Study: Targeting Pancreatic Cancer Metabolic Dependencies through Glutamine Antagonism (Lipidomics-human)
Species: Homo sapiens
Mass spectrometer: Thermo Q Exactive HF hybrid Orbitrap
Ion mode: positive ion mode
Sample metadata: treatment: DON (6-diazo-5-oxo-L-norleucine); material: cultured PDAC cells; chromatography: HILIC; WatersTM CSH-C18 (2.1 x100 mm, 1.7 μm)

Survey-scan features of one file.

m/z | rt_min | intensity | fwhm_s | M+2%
185.0238 | 12.09 | 3.9e4 | 16 | -
113.1159 | 12.09 | 2.6e4 | 138 | -
77.7634 | 12.11 | 9.3e4 | 13 | -
121.5103 | 12.11 | 9.0e4 | 11 | -
458.0474 | 12.11 | 4.3e4 | 14 | -
84.0645 | 12.11 | 2.5e4 | 19 | -
117.0763 | 12.14 | 1.1e5 | 10 | -
77.7411 | 12.14 | 6.9e4 | 16 | -
325.0425 | 12.14 | 6.5e4 | 21 | -
420.1007 | 12.14 | 6.1e4 | 14 | -
121.4678 | 12.14 | 4.4e4 | 10 | -
216.0147 | 12.14 | 3.5e4 | 16 | -
234.0252 | 12.14 | 2.8e4 | 13 | -
87.0530 | 12.14 | 2.7e4 | 24 | -
85.0894 | 12.14 | 2.6e4 | 25 | -
205.0822 | 12.14 | 2.4e4 | 28 | -
290.0198 | 12.14 | 2.2e4 | 12 | -
77.7639 | 12.16 | 6.1e4 | 13 | -
608.0885 | 12.16 | 4.7e4 | 16 | -
111.0687 | 12.16 | 4.5e4 | 12 | -
138.0552 | 12.16 | 4.4e4 | 19 | -
77.7754 | 12.16 | 4.3e4 | 15 | -
314.9574 | 12.16 | 4.3e4 | 16 | -
121.4889 | 12.16 | 4.2e4 | 5 | -
129.0662 | 12.16 | 3.4e4 | 44 | -
115.1234 | 12.16 | 2.6e4 | 85 | -
480.0298 | 12.16 | 2.4e4 | 17 | -
213.0159 | 12.18 | 7.9e4 | 16 | -
393.0354 | 12.18 | 6.5e4 | 17 | -
360.1159 | 12.18 | 4.7e4 | 22 | -
275.1709 | 12.18 | 4.2e4 | 16 | -
353.0145 | 12.18 | 3.6e4 | 12 | -
199.0757 | 12.18 | 2.5e4 | 38 | -
89.0604 | 12.18 | 2.3e4 | 79 | -
70.0660 | 12.18 | 2.3e4 | 45 | -
149.0641 | 12.18 | 2.2e4 | 12 | -
297.0479 | 12.20 | 1.9e5 | 16 | -
159.0766 | 12.20 | 1.8e5 | 13 | -
359.0220 | 12.20 | 1.1e5 | 28 | -
81.0455 | 12.20 | 9.2e4 | 65 | -
415.0173 | 12.20 | 7.0e4 | 17 | -
204.0866 | 12.20 | 6.4e4 | 18 | -
110.0513 | 12.20 | 6.3e4 | 17 | -
118.0667 | 12.20 | 5.6e4 | 31 | -
308.1894 | 12.20 | 4.6e4 | 18 | -
629.1099 | 12.20 | 4.0e4 | 13 | -
485.9529 | 12.20 | 4.0e4 | 13 | -
230.0429 | 12.20 | 3.6e4 | 26 | -
198.0850 | 12.20 | 3.5e4 | 13 | -
307.9958 | 12.20 | 3.4e4 | 12 | -
106.0311 | 12.20 | 3.1e4 | 9 | -
217.0820 | 12.20 | 3.0e4 | 20 | -
118.0568 | 12.20 | 3.0e4 | 17 | -
241.1545 | 12.20 | 2.9e4 | 37 | -
113.0713 | 12.20 | 2.8e4 | 21 | -
332.0852 | 12.20 | 2.8e4 | 14 | -
114.0554 | 12.20 | 2.7e4 | 21 | -
651.0916 | 12.20 | 2.6e4 | 17 | -
526.0941 | 12.20 | 2.5e4 | 12 | -
287.0637 | 12.20 | 2.3e4 | 20 | -
111.0557 | 12.22 | 1.9e5 | 43 | -
165.0506 | 12.22 | 1.6e5 | 21 | -
110.0928 | 12.22 | 8.0e4 | 18 | -
394.0313 | 12.22 | 6.0e4 | 21 | -
96.0450 | 12.22 | 4.4e4 | 18 | -
121.4666 | 12.22 | 4.0e4 | 16 | -
667.0562 | 12.22 | 3.2e4 | 16 | -
276.1189 | 12.22 | 2.8e4 | 21 | -
103.0507 | 12.22 | 2.8e4 | 22 | -
168.0692 | 12.22 | 2.2e4 | 30 | -
73.0769 | 12.24 | 2.6e4 | 44 | -
120.1023 | 12.26 | 2.0e5 | 49 | -
108.0561 | 12.26 | 9.7e4 | 49 | -
260.0528 | 12.26 | 6.9e4 | 13 | -
121.5110 | 12.26 | 6.0e4 | 9 | -
204.2207 | 12.26 | 5.4e4 | 148 | -
121.4902 | 12.26 | 4.3e4 | 12 | -
615.1543 | 12.26 | 3.6e4 | 10 | -
77.7759 | 12.26 | 3.5e4 | 12 | -
336.1396 | 12.26 | 3.5e4 | 14 | -
162.1278 | 12.26 | 2.6e4 | 39 | -
353.0054 | 12.29 | 1.1e5 | 30 | -
358.1215 | 12.29 | 8.6e4 | 14 | -
324.0588 | 12.29 | 6.5e4 | 16 | -
203.2759 | 12.29 | 4.8e4 | 17 | -
74.0721 | 12.29 | 4.4e4 | 20 | -
250.0933 | 12.29 | 2.7e4 | 18 | -
101.1079 | 12.29 | 2.7e4 | 40 | -
121.5326 | 12.29 | 2.7e4 | 10 | -
485.9629 | 12.29 | 2.4e4 | 20 | -
274.0919 | 12.29 | 2.2e4 | 12 | -
365.1050 | 12.31 | 1.2e5 | 36 | -
130.1342 | 12.31 | 9.1e4 | 21 | -
246.1561 | 12.31 | 8.2e4 | 15 | -
93.6025 | 12.31 | 2.7e4 | 19 | -
131.1181 | 12.31 | 2.4e4 | 14 | -
374.9872 | 12.33 | 5.8e4 | 29 | -
293.0841 | 12.33 | 3.5e4 | 13 | -
428.0359 | 12.33 | 2.6e4 | 27 | -
158.1541 | 12.37 | 1.9e5 | 28 | -
184.1196 | 12.37 | 8.8e4 | 15 | -
110.0931 | 12.37 | 3.2e4 | 16 | -
89.0353 | 12.37 | 2.6e4 | 36 | -
114.0666 | 12.40 | 1.6e5 | 52 | -
192.0327 | 12.40 | 9.7e4 | 23 | -
116.0639 | 12.40 | 5.3e4 | 44 | -
203.1717 | 12.40 | 5.0e4 | 29 | -
146.0273 | 12.40 | 4.1e4 | 18 | -
450.1578 | 12.40 | 2.7e4 | 15 | -
191.0664 | 12.40 | 2.4e4 | 16 | -
231.0976 | 12.42 | 1.2e5 | 13 | -
218.1501 | 12.42 | 5.3e4 | 15 | -
396.9691 | 12.42 | 2.5e4 | 27 | -
121.4691 | 12.44 | 2.4e4 | 8 | -
77.7643 | 12.46 | 2.8e4 | 32 | -
203.2768 | 12.51 | 3.9e4 | 19 | -
212.1523 | 12.51 | 3.8e4 | 27 | -
121.5116 | 12.53 | 3.1e4 | 14 | -
77.7636 | 12.60 | 3.1e4 | 12 | -
121.4881 | 12.60 | 2.2e4 | 8 | -
121.5100 | 12.65 | 3.0e4 | 16 | -
869.8939 | 12.65 | 2.4e4 | 40 | -
870.0373 | 12.67 | 2.4e4 | 28 | -
116.1186 | 12.71 | 5.3e4 | 17 | -
203.2768 | 12.71 | 4.3e4 | 8 | -
324.0588 | 12.76 | 5.8e4 | 25 | -
112.0510 | 12.81 | 1.9e5 | 163 | -
158.1291 | 12.83 | 1.3e5 | 24 | -
870.1809 | 12.88 | 2.2e4 | 24 | -
357.0552 | 12.90 | 5.2e4 | 13 | -
121.5117 | 12.90 | 2.6e4 | 8 | -
121.4674 | 12.93 | 2.6e4 | 10 | -
141.1389 | 12.93 | 2.3e4 | 54 | -
77.7418 | 12.97 | 2.2e4 | 12 | -
178.9931 | 13.04 | 2.5e4 | 15 | -
171.9597 | 13.06 | 1.8e5 | 46 | -
136.9501 | 13.06 | 6.7e4 | 40 | -
236.8972 | 13.06 | 6.1e4 | 35 | -
204.9011 | 13.06 | 2.5e4 | 34 | -
96.9580 | 13.09 | 1.7e5 | 49 | -
130.9332 | 13.09 | 1.1e5 | 38 | -
211.9523 | 13.09 | 2.7e4 | 35 | -
126.0345 | 13.09 | 2.6e4 | 60 | -
144.9278 | 13.09 | 2.4e4 | 49 | -
77.7408 | 13.09 | 2.4e4 | 15 | -
162.9294 | 13.11 | 1.5e5 | 42 | -
137.9841 | 13.11 | 1.4e5 | 49 | -
203.9559 | 13.11 | 4.0e4 | 34 | -
212.9861 | 13.13 | 5.9e4 | 43 | -
304.9368 | 13.13 | 5.1e4 | 36 | -
170.9257 | 13.13 | 4.5e4 | 38 | -
202.9220 | 13.15 | 1.0e5 | 34 | -
166.9804 | 13.23 | 1.7e5 | 763 | -
122.0274 | 13.23 | 3.8e4 | 56 | -
279.6860 | 13.25 | 3.6e4 | 24 | -
205.0821 | 13.27 | 4.3e4 | 16 | -
232.1406 | 13.27 | 4.1e4 | 21 | -
584.0883 | 13.34 | 1.3e5 | 17 | -
146.1654 | 13.34 | 1.2e5 | 162 | -
97.0290 | 13.34 | 7.0e4 | 11 | -
88.0223 | 13.34 | 3.8e4 | 21 | -
250.0510 | 13.37 | 2.0e5 | 18 | 5
84.0816 | 13.37 | 1.5e5 | 124 | -
422.0353 | 13.37 | 1.2e5 | 17 | -
193.0950 | 13.37 | 6.4e4 | 17 | -
589.0437 | 13.37 | 5.4e4 | 17 | -
204.1345 | 13.37 | 4.7e4 | 13 | -
203.2763 | 13.37 | 4.7e4 | 15 | -
187.0702 | 13.37 | 4.3e4 | 19 | -
93.6025 | 13.37 | 3.3e4 | 19 | -
85.0894 | 13.37 | 2.9e4 | 18 | -
426.9906 | 13.37 | 2.4e4 | 19 | -
281.0296 | 13.37 | 2.3e4 | 14 | -
219.0173 | 13.37 | 2.2e4 | 21 | -
287.0637 | 13.37 | 2.2e4 | 31 | -
383.1155 | 13.39 | 1.5e5 | 14 | -
198.0976 | 13.39 | 1.0e5 | 13 | -
245.0567 | 13.39 | 6.9e4 | 25 | -
290.0757 | 13.39 | 3.2e4 | 9 | -
77.7416 | 13.39 | 2.5e4 | 9 | -
611.0257 | 13.39 | 2.2e4 | 17 | -
259.0102 | 13.42 | 2.0e5 | 22 | -
301.0706 | 13.42 | 1.9e5 | 17 | -
178.0590 | 13.42 | 8.6e4 | 21 | -
421.0623 | 13.42 | 6.0e4 | 14 | -
144.1022 | 13.42 | 4.9e4 | 29 | -
437.0273 | 13.42 | 3.5e4 | 11 | -
77.7637 | 13.42 | 2.5e4 | 20 | -
161.1287 | 13.44 | 7.2e4 | 28 | -
280.9918 | 13.44 | 6.9e4 | 22 | -
212.0404 | 13.44 | 4.2e4 | 19 | -
121.5106 | 13.44 | 2.6e4 | 29 | -
276.1553 | 13.44 | 2.3e4 | 22 | -
219.0267 | 13.46 | 3.1e4 | 18 | -
300.0365 | 13.48 | 8.8e4 | 22 | -
203.0001 | 13.48 | 4.4e4 | 11 | -
191.0665 | 13.48 | 3.5e4 | 16 | -
203.1040 | 13.48 | 3.1e4 | 11 | -
121.5102 | 13.48 | 3.0e4 | 9 | -
212.1495 | 13.50 | 3.7e4 | 15 | -
203.2746 | 13.53 | 4.6e4 | 15 | -
77.7640 | 13.53 | 2.5e4 | 8 | -
77.7412 | 13.53 | 2.5e4 | 22 | -
381.9727 | 13.53 | 2.2e4 | 25 | -
121.4662 | 13.55 | 2.8e4 | 22 | -
101.1079 | 13.57 | 1.3e5 | 22 | -
203.1711 | 13.62 | 5.1e4 | 47 | -
141.1024 | 13.62 | 2.6e4 | 25 | -
121.5119 | 13.62 | 2.2e4 | 14 | -
427.0947 | 13.69 | 1.0e5 | 19 | 9
431.1018 | 13.69 | 6.6e4 | 18 | -
212.0403 | 13.71 | 3.5e4 | 7 | -
87.0924 | 13.78 | 5.7e4 | 50 | -
203.2744 | 13.81 | 3.9e4 | 32 | -
212.1498 | 13.81 | 3.7e4 | 32 | -
236.9525 | 13.81 | 2.8e4 | 51 | -
77.7630 | 13.81 | 2.3e4 | 12 | -
375.1142 | 13.83 | 8.2e4 | 15 | -
350.1555 | 13.83 | 6.1e4 | 14 | -
327.0795 | 13.83 | 4.9e4 | 14 | -
277.1028 | 13.87 | 2.2e4 | 15 | -
121.4660 | 13.92 | 2.4e4 | 11 | -
123.0407 | 13.94 | 1.7e5 | 702 | -
212.9861 | 13.94 | 7.5e4 | 59 | -
77.7636 | 13.94 | 2.4e4 | 12 | -
202.9220 | 13.97 | 1.4e5 | 43 | -
304.9368 | 13.97 | 7.9e4 | 43 | -
170.9256 | 13.97 | 7.3e4 | 42 | -
203.9559 | 13.97 | 5.1e4 | 42 | -
211.9524 | 13.97 | 4.2e4 | 46 | -
144.9278 | 13.97 | 3.1e4 | 50 | -
77.7421 | 13.97 | 2.3e4 | 12 | -
130.9331 | 13.99 | 1.8e5 | 51 | -
204.9011 | 13.99 | 4.2e4 | 43 | -
77.7408 | 13.99 | 2.2e4 | 24 | -
121.5112 | 14.01 | 2.6e4 | 15 | -
98.0097 | 14.01 | 2.3e4 | 30 | -
96.9580 | 14.04 | 1.9e5 | 67 | -
97.9747 | 14.06 | 2.3e4 | 29 | -
268.8933 | 14.08 | 2.6e4 | 42 | -
236.8973 | 14.10 | 1.1e5 | 39 | -
136.9500 | 14.10 | 8.5e4 | 42 | -
164.0671 | 14.10 | 4.5e4 | 465 | -
263.9102 | 14.10 | 3.4e4 | 42 | -
157.0287 | 14.10 | 3.4e4 | 65 | -
337.8781 | 14.10 | 2.3e4 | 37 | -
137.9841 | 14.13 | 1.6e5 | 51 | -
302.8687 | 14.13 | 3.0e4 | 42 | -
218.9842 | 14.13 | 2.8e4 | 54 | -
203.1717 | 14.15 | 4.1e4 | 14 | -
77.7420 | 14.15 | 2.2e4 | 13 | -
265.1447 | 14.17 | 3.8e4 | 79 | -
98.0092 | 14.20 | 2.2e4 | 43 | -
238.8885 | 14.22 | 2.5e4 | 34 | -
121.4652 | 14.24 | 2.5e4 | 27 | -
273.8978 | 14.27 | 2.5e4 | 35 | -
260.0199 | 14.27 | 2.4e4 | 18 | -
239.9225 | 14.31 | 4.2e4 | 35 | -
77.7623 | 14.36 | 2.3e4 | 18 | -
77.7405 | 14.36 | 2.2e4 | 22 | -
212.0386 | 14.38 | 4.6e4 | 8 | -
308.0809 | 14.43 | 5.8e4 | 15 | -
326.0561 | 14.45 | 6.2e4 | 18 | -
277.1028 | 14.45 | 2.4e4 | 13 | -
357.0126 | 14.45 | 2.4e4 | 17 | -
635.1406 | 14.48 | 6.5e4 | 13 | -
675.0715 | 14.48 | 4.5e4 | 17 | 60
651.1051 | 14.48 | 4.2e4 | 18 | -
345.0298 | 14.48 | 3.7e4 | 14 | -
138.9883 | 14.48 | 2.2e4 | 14 | -
250.0509 | 14.50 | 1.0e5 | 17 | -
74.1086 | 14.53 | 5.4e4 | 4 | -
263.0871 | 14.53 | 2.5e4 | 24 | -
121.5086 | 14.55 | 2.7e4 | 27 | -
249.0715 | 14.59 | 3.7e4 | 16 | -
278.5721 | 14.59 | 2.2e4 | 16 | -
75.1005 | 14.62 | 2.0e5 | 23 | -
104.0879 | 14.62 | 7.1e4 | 6 | -
77.7624 | 14.62 | 3.1e4 | 27 | -
77.7413 | 14.64 | 2.2e4 | 9 | -
74.1089 | 14.66 | 6.1e4 | 4 | -
198.8961 | 14.66 | 2.8e4 | 17 | -
121.4667 | 14.66 | 2.6e4 | 7 | -
104.1263 | 14.71 | 1.7e5 | 4 | -
74.0855 | 14.71 | 5.4e4 | 14 | -
104.0887 | 14.74 | 2.0e5 | 5 | -
74.0860 | 14.74 | 5.8e4 | 25 | -
212.0406 | 14.74 | 5.6e4 | 14 | -
121.5113 | 14.74 | 2.7e4 | 11 | -
121.4667 | 14.74 | 2.7e4 | 10 | -
77.7642 | 14.74 | 2.4e4 | 9 | -
77.7416 | 14.74 | 2.4e4 | 10 | -
179.0486 | 14.74 | 2.2e4 | 18 | -
212.0387 | 14.76 | 6.4e4 | 14 | -
142.9387 | 14.79 | 1.7e5 | 26 | -
297.8971 | 14.79 | 1.2e5 | 22 | -
262.0504 | 14.79 | 5.0e4 | 14 | -
338.9235 | 14.79 | 4.2e4 | 22 | -
177.9480 | 14.79 | 3.8e4 | 23 | -
333.9681 | 14.79 | 2.8e4 | 16 | -
121.4852 | 14.79 | 2.7e4 | 16 | -
366.9089 | 14.81 | 8.8e4 | 11 | -
481.9026 | 14.81 | 2.9e4 | 11 | -
236.9852 | 14.81 | 2.5e4 | 27 | -
133.0278 | 14.81 | 2.3e4 | 11 | -
252.9768 | 14.81 | 2.2e4 | 11 | -
105.1045 | 14.83 | 6.0e4 | 19 | -
242.9412 | 14.83 | 2.7e4 | 20 | -
412.8907 | 14.83 | 2.2e4 | 18 | -
212.1506 | 14.85 | 6.3e4 | 54 | -
371.8641 | 14.85 | 6.0e4 | 16 | -
121.5066 | 14.85 | 3.8e4 | 15 | -
486.8582 | 14.85 | 3.3e4 | 14 | -
133.0282 | 14.85 | 3.1e4 | 11 | -
417.8461 | 14.85 | 2.7e4 | 22 | -
77.7383 | 14.85 | 2.7e4 | 8 | -
77.7730 | 14.85 | 2.2e4 | 13 | -
121.4604 | 14.87 | 3.4e4 | 5 | -
376.8195 | 14.87 | 3.3e4 | 22 | -
77.7599 | 14.87 | 2.3e4 | 5 | -
104.0717 | 14.90 | 8.3e4 | 8 | -
262.8876 | 14.90 | 4.8e4 | 23 | -
212.1525 | 14.90 | 4.4e4 | 20 | -
144.1134 | 14.94 | 7.5e4 | 26 | -
102.1032 | 14.94 | 6.6e4 | 24 | -
284.1965 | 14.94 | 6.2e4 | 32 | -
121.4617 | 14.94 | 3.2e4 | 12 | -
319.8791 | 14.98 | 3.8e4 | 12 | -
376.8706 | 14.98 | 2.7e4 | 13 | -
240.9566 | 15.00 | 1.5e5 | 20 | -
315.9585 | 15.00 | 2.3e4 | 20 | -
164.9208 | 15.03 | 6.3e4 | 24 | -
239.9226 | 15.03 | 6.1e4 | 25 | -
199.9302 | 15.03 | 5.3e4 | 20 | -
274.9319 | 15.03 | 5.2e4 | 24 | -
198.8962 | 15.03 | 4.4e4 | 18 | -
273.8980 | 15.03 | 4.3e4 | 27 | -
339.8697 | 15.03 | 2.4e4 | 58 | -
104.0885 | 15.05 | 8.3e4 | 6 | -
89.0717 | 15.10 | 2.3e4 | 27 | -
121.5067 | 15.14 | 2.6e4 | 18 | -
77.7401 | 15.17 | 2.4e4 | 8 | -
375.2235 | 15.17 | 2.3e4 | 15 | -
238.8886 | 15.19 | 3.1e4 | 48 | -
203.2748 | 15.19 | 2.9e4 | 22 | -
156.1498 | 15.21 | 2.3e4 | 54 | -
206.1521 | 15.23 | 6.9e4 | 23 | -
212.0408 | 15.23 | 2.9e4 | 22 | -
260.1969 | 15.26 | 1.5e5 | 17 | -
203.1719 | 15.26 | 3.1e4 | 17 | -
98.0097 | 15.35 | 2.2e4 | 15 | -
122.0716 | 15.39 | 1.3e5 | 35 | -
144.0480 | 15.39 | 4.6e4 | 33 | -
121.4636 | 15.39 | 2.7e4 | 23 | -
121.5079 | 15.42 | 2.6e4 | 11 | -
139.0473 | 15.44 | 2.5e4 | 60 | -
98.0093 | 15.44 | 2.4e4 | 32 | -
141.0511 | 15.44 | 2.3e4 | 263 | -
250.0379 | 15.47 | 4.4e4 | 19 | -
203.2755 | 15.47 | 3.5e4 | 28 | -
212.1510 | 15.47 | 3.4e4 | 32 | -
172.1164 | 15.49 | 2.4e4 | 92 | -
203.1704 | 15.51 | 3.4e4 | 101 | -
121.4640 | 15.51 | 2.6e4 | 21 | -
138.9881 | 15.51 | 2.5e4 | 78 | -
189.1348 | 15.56 | 3.6e4 | 53 | -
77.7622 | 15.60 | 2.3e4 | 24 | -
424.1014 | 15.63 | 3.5e4 | 17 | -
162.0090 | 15.65 | 2.5e4 | 33 | -
121.5080 | 15.77 | 2.6e4 | 19 | -
121.4645 | 15.77 | 2.5e4 | 17 | -
77.7397 | 15.77 | 2.2e4 | 17 | -
77.7622 | 15.79 | 2.2e4 | 20 | -
121.5081 | 15.81 | 2.3e4 | 10 | -
121.4631 | 15.86 | 2.7e4 | 15 | -
121.5055 | 15.91 | 2.2e4 | 15 | -
116.1186 | 15.95 | 2.5e4 | 35 | -
138.9884 | 16.02 | 2.4e4 | 69 | -
77.7612 | 16.02 | 2.3e4 | 11 | -
405.0090 | 16.09 | 1.1e5 | 14 | -
422.0352 | 16.09 | 3.3e4 | 14 | -
77.7386 | 16.09 | 2.2e4 | 17 | -
598.0675 | 16.11 | 5.0e4 | 17 | -
175.1444 | 16.11 | 3.7e4 | 21 | -
101.9848 | 16.14 | 4.2e4 | 651 | -
603.0230 | 16.14 | 2.6e4 | 17 | -
121.4615 | 16.14 | 2.5e4 | 11 | -
104.0712 | 16.16 | 1.7e5 | 562 | -
121.5063 | 16.16 | 2.6e4 | 33 | -
149.0235 | 16.21 | 9.1e4 | 781 | -
117.1026 | 16.27 | 2.7e4 | 28 | -
77.7612 | 16.27 | 2.3e4 | 37 | -
121.4626 | 16.30 | 2.3e4 | 15 | -
212.1516 | 16.39 | 3.6e4 | 39 | -
217.9504 | 16.44 | 3.9e4 | 240 | -
164.1284 | 16.48 | 2.7e4 | 23 | -
138.9889 | 16.53 | 2.4e4 | 17 | -
121.4620 | 16.60 | 2.6e4 | 10 | -
73.0769 | 16.64 | 4.9e4 | 28 | -
121.4604 | 16.69 | 2.6e4 | 6 | -
